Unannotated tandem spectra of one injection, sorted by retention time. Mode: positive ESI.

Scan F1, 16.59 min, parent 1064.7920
609.495 ... 259
623.476 ... 145
627.415 ... 1000
641.456 ... 372
926.659 ... 49
928.686 ... 41
933.801 ... 53
970.180 ... 30
993.202 ... 33
996.734 ... 31
1006.844 ... 43
1018.863 ... 33
1020.893 ... 62
1028.812 ... 54
1036.914 ... 48
1046.821 ... 879
1047.757 ... 160

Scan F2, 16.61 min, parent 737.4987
184.026 ... 32
380.379 ... 86
582.548 ... 484
596.593 ... 57
677.737 ... 46
678.657 ... 36
679.582 ... 122
691.613 ... 31
701.650 ... 150
705.591 ... 55
709.662 ... 32
718.686 ... 285
719.661 ... 1000
720.657 ... 88

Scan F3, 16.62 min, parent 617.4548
353.280 ... 33
409.289 ... 84
425.294 ... 69
481.320 ... 107
493.367 ... 112
531.344 ... 33
533.368 ... 44
547.375 ... 34
549.357 ... 1000
550.097 ... 31
599.467 ... 270

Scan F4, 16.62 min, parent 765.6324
605.644 ... 101
619.646 ... 33
629.602 ... 220
643.689 ... 43
647.613 ... 1000
648.265 ... 33
661.659 ... 225
665.610 ... 652
679.643 ... 95
705.657 ... 137
723.691 ... 563
729.646 ... 45
747.594 ... 807
748.629 ... 34

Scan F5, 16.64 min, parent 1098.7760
592.401 ... 35
625.394 ... 36
639.330 ... 38
643.402 ... 425
647.298 ... 48
657.400 ... 279
661.377 ... 1000
675.392 ... 625
915.773 ... 35
933.705 ... 43
1080.808 ... 348

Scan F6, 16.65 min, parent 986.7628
968.073 ... 283
968.888 ... 1000
969.896 ... 311

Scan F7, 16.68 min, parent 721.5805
245.123 ... 148
358.292 ... 93
477.448 ... 100
495.420 ... 33
590.540 ... 148
607.965 ... 143
608.566 ... 1000
619.545 ... 104
633.566 ... 52
653.310 ... 36
679.658 ... 58
693.659 ... 47
702.683 ... 39
703.647 ... 269

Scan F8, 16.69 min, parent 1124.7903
592.365 ... 42
606.529 ... 44
625.586 ... 53
639.545 ... 41
643.418 ... 530
657.470 ... 312
661.450 ... 1000
675.435 ... 750
679.434 ... 32
959.869 ... 62
1066.895 ... 75
1088.881 ... 30
1106.866 ... 459

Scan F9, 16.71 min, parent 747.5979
245.114 ... 104
358.263 ... 71
503.448 ... 94
521.404 ... 30
606.594 ... 31
616.493 ... 140
634.475 ... 1000
719.695 ... 32
729.632 ... 114

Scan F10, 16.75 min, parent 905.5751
567.260 ... 497
595.254 ... 30
626.272 ... 469
627.281 ... 1000
905.575 ... 424

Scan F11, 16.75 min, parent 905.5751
567.288 ... 251
626.344 ... 102
627.308 ... 1000
628.286 ... 68
887.651 ... 74

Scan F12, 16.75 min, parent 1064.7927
558.428 ... 36
591.397 ... 42
609.436 ... 406
623.447 ... 124
627.453 ... 1000
641.437 ... 360
645.557 ... 30
933.762 ... 57
1046.809 ... 406

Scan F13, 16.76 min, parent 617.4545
177.002 ... 31
291.112 ... 42
353.321 ... 32
359.208 ... 33
409.301 ... 130
425.285 ... 92
481.332 ... 132
493.305 ... 156
531.434 ... 31
533.410 ... 55
547.374 ... 36
548.823 ... 74
549.443 ... 1000
581.489 ... 46
598.863 ... 45
599.552 ... 653

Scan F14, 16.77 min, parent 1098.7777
146.103 ... 14
148.042 ... 16
151.175 ... 16
228.978 ... 14
339.380 ... 19
371.671 ... 18
413.496 ... 20
419.991 ... 19
463.836 ... 16
565.170 ... 17
566.168 ... 20
594.514 ... 18
765.054 ... 18
799.287 ... 18
876.596 ... 19
985.663 ... 35
1098.768 ... 1000

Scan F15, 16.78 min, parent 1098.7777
592.412 ... 51
625.487 ... 38
629.351 ... 44
643.393 ... 469
647.364 ... 113
657.378 ... 115
661.404 ... 1000
675.402 ... 234
915.899 ... 37
933.879 ... 42
1080.784 ... 350

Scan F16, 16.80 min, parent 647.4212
479.234 ... 67
535.296 ... 568
591.359 ... 1000
647.421 ... 830

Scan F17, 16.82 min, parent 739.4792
184.019 ... 50
380.348 ... 62
381.336 ... 61
411.415 ... 40
439.265 ... 32
440.456 ... 30
582.599 ... 30
583.519 ... 202
584.497 ... 146
647.472 ... 162
663.562 ... 49
671.466 ... 35
677.825 ... 32
679.675 ... 50
680.577 ... 65
681.665 ... 558
685.625 ... 39
693.598 ... 51
702.685 ... 65
703.601 ... 174
707.565 ... 44
720.598 ... 584
721.588 ... 1000
722.532 ... 65

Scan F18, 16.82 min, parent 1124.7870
625.424 ... 82
627.522 ... 41
643.454 ... 441
657.548 ... 117
661.453 ... 1000
675.483 ... 270
959.883 ... 51
1065.880 ... 85
1066.891 ... 491
1106.919 ... 375

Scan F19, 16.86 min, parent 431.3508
165.004 ... 145
167.066 ... 57
275.257 ... 32
340.998 ... 175
341.989 ... 119
342.973 ... 1000
360.809 ... 89
389.403 ... 59
413.304 ... 262

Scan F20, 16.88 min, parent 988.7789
970.907 ... 1000

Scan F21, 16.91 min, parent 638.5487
132.021 ... 1000
582.485 ... 32
602.657 ... 43
619.817 ... 129
620.611 ... 473
621.585 ... 66

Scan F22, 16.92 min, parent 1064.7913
558.423 ... 33
572.302 ... 48
591.432 ... 42
609.406 ... 387
623.432 ... 326
627.388 ... 1000
641.414 ... 804
659.513 ... 33
915.787 ... 39
928.614 ... 33
933.768 ... 101
1046.780 ... 548
1047.518 ... 73

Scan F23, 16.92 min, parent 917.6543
639.307 ... 1000
640.347 ... 74
859.613 ... 43
881.670 ... 50
885.713 ... 32
899.606 ... 565
900.649 ... 89

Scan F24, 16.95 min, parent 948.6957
501.513 ... 58
519.459 ... 81
536.873 ... 86
537.506 ... 1000
727.570 ... 42
835.719 ... 41
916.583 ... 43
930.765 ... 138
931.639 ... 38

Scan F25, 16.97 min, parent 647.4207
479.234 ... 79
535.296 ... 576
591.359 ... 1000
647.421 ... 840

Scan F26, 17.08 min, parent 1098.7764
592.463 ... 61
615.389 ... 44
625.376 ... 49
633.398 ... 71
643.432 ... 504
660.829 ... 50
661.455 ... 1000
933.861 ... 42
1080.905 ... 198

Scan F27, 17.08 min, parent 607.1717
147.065 ... 70
149.044 ... 119
163.060 ... 1000
181.071 ... 107
207.032 ... 105
221.084 ... 100
223.027 ... 41
225.042 ... 115
237.079 ... 551
281.050 ... 336
297.046 ... 32
299.061 ... 114
311.097 ... 177
341.016 ... 59

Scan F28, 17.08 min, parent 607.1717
132.980 ... 57
162.951 ... 757
207.038 ... 34
236.987 ... 1000
281.036 ... 57
311.012 ... 796
355.129 ... 36
385.042 ... 893
385.680 ... 42
429.020 ... 41
503.026 ... 39
551.262 ... 150
588.559 ... 321
589.516 ... 426
590.331 ... 33

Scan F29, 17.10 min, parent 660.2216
163.060 ... 94
165.057 ... 47
237.079 ... 972
238.079 ... 522
239.076 ... 1000
240.076 ... 216
241.072 ... 137
311.097 ... 33
312.098 ... 34
313.095 ... 100

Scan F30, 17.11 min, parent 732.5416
183.974 ... 1000
184.988 ... 222
185.965 ... 50
713.544 ... 48
714.562 ... 78

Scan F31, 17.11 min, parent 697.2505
516.519 ... 102
517.514 ... 35
660.687 ... 90
661.660 ... 70
678.671 ... 1000
679.643 ... 538

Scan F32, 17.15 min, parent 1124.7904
592.346 ... 54
625.477 ... 52
643.445 ... 442
657.447 ... 31
661.439 ... 1000
675.389 ... 67
959.758 ... 32
1106.790 ... 241

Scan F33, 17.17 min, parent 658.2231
163.060 ... 75
237.079 ... 1000
238.079 ... 301
239.076 ... 428
311.098 ... 54
313.095 ... 41

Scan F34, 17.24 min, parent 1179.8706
548.174 ... 36
567.075 ... 41
592.587 ... 45
608.593 ... 65
609.432 ... 52
631.174 ... 45
644.260 ... 42
702.445 ... 77
783.753 ... 41
837.275 ... 75
850.692 ... 56
961.951 ... 80
963.016 ... 140
975.918 ... 41
997.164 ... 48
1034.812 ... 199
1100.214 ... 50
1110.673 ... 64
1112.052 ... 57
1119.987 ... 51
1121.850 ... 88
1135.966 ... 125
1143.880 ... 260
1147.756 ... 195
1148.597 ... 65
1161.887 ... 1000
1162.841 ... 67
1163.539 ... 39

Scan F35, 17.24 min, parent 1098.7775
111.129 ... 41
128.882 ... 45
183.108 ... 53
188.950 ... 44
203.104 ... 40
205.915 ... 48
219.107 ... 42
265.715 ... 46
355.981 ... 41
462.515 ... 51
468.505 ... 46
472.827 ... 48
490.858 ... 48
504.444 ... 42
508.940 ... 48
528.953 ... 47
592.502 ... 56
719.155 ... 45
832.752 ... 48
861.995 ... 59
871.855 ... 50
1039.662 ... 140
1080.802 ... 54
1098.765 ... 1000

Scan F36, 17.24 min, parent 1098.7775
592.446 ... 58
611.517 ... 34
615.522 ... 60
625.573 ... 46
629.418 ... 175
633.490 ... 85
643.433 ... 462
647.443 ... 514
661.433 ... 1000
933.705 ... 37
1080.835 ... 383

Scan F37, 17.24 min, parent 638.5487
132.015 ... 485
570.546 ... 30
579.414 ... 37
582.453 ... 87
602.480 ... 89
603.593 ... 42
606.553 ... 71
619.739 ... 117
620.599 ... 1000
621.461 ... 127

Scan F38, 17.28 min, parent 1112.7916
592.469 ... 52
625.474 ... 44
643.441 ... 424
647.509 ... 46
657.462 ... 165
661.434 ... 1000
675.451 ... 317
766.749 ... 102
898.721 ... 52
947.706 ... 53
1076.861 ... 39
1094.844 ... 395

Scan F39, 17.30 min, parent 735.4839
245.066 ... 48
411.426 ... 45
563.622 ... 51
604.504 ... 33
615.498 ... 72
617.524 ... 35
619.614 ... 32
622.538 ... 243
633.587 ... 358
634.540 ... 36
635.523 ... 84
636.627 ... 60
648.623 ... 69
651.641 ... 31
667.520 ... 50
675.640 ... 44
677.582 ... 63
689.629 ... 31
693.681 ... 136
698.792 ... 38
699.668 ... 118
700.692 ... 37
703.599 ... 56
707.725 ... 57
716.595 ... 330
717.594 ... 1000
718.632 ... 51

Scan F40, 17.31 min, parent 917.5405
132.102 ... 32
507.237 ... 34
508.246 ... 52
517.222 ... 383
524.240 ... 36
534.224 ... 34
535.233 ... 264
545.217 ... 44
551.228 ... 830
552.236 ... 1000
561.211 ... 128
579.223 ... 541
593.238 ... 64
595.254 ... 262
605.238 ... 42
611.249 ... 198
620.225 ... 117
621.233 ... 521
639.244 ... 796
802.538 ... 60
830.535 ... 49
839.509 ... 98
867.504 ... 37
889.546 ... 98
899.531 ... 202
917.534 ... 80

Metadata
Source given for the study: soil microbial community
MS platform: LTQ Orbitrap Velos Pro
Sample: treatment: rewetting with water to 19% gravimetric water; material: arid grassland soil; method: LC-MS/MS positive mode, reversed-phase lipidomics; time: 90 min after wet-up
Dataset: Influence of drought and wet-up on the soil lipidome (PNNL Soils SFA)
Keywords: soil lipidomics, drought, wet-up
